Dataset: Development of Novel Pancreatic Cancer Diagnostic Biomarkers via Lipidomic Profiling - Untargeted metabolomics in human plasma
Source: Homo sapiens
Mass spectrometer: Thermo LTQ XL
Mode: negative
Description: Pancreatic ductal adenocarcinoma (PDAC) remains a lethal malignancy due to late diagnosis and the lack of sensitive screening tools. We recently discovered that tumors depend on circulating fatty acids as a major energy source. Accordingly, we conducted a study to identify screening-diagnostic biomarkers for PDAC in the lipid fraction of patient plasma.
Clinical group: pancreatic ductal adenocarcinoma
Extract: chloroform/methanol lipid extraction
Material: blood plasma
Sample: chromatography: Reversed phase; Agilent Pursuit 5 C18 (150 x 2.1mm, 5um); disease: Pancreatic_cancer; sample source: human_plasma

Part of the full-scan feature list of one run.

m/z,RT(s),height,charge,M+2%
684.6,779,1.1e5,1,26
711.6,779,3.4e4,-,-
694.6,779,5.7e4,1,-
243.1,779,3.1e4,-,-
316.9,782,2.9e4,-,-
147.0,785,2.7e4,-,-
170.9,785,2.6e4,-,-
187.1,799,6.2e4,-,-
201.1,799,5.4e4,-,-
243.2,799,4.8e4,-,-
159.1,799,3.3e4,-,-
313.3,799,2.9e4,-,-
187.1,812,6.1e4,-,-
147.0,812,2.5e4,-,-
227.0,817,3.0e4,-,-
187.1,832,5.4e4,-,-
243.2,832,4.4e4,-,-
243.2,850,4.2e4,-,-
243.2,863,4.0e4,-,-
243.2,867,4.2e4,-,-
243.2,869,3.9e4,-,-
316.9,869,2.3e4,-,-
313.3,886,2.5e4,-,-
243.2,894,3.9e4,-,-
243.2,919,3.6e4,-,-
243.2,931,3.6e4,-,-
243.2,941,4.4e4,-,-
243.2,953,4.3e4,-,-
299.3,953,3.4e4,-,-
316.9,967,2.7e4,-,-
187.1,979,5.8e4,-,-
243.2,979,4.1e4,-,-
316.9,984,2.2e4,-,-
313.3,992,2.6e4,-,-
313.3,1009,2.4e4,-,-
139.0,1020,4.8e4,-,-
62.0,1020,2.8e4,-,-
119.9,1021,8.3e4,-,-
229.2,1023,3.6e4,-,-
121.9,1023,3.0e4,-,-
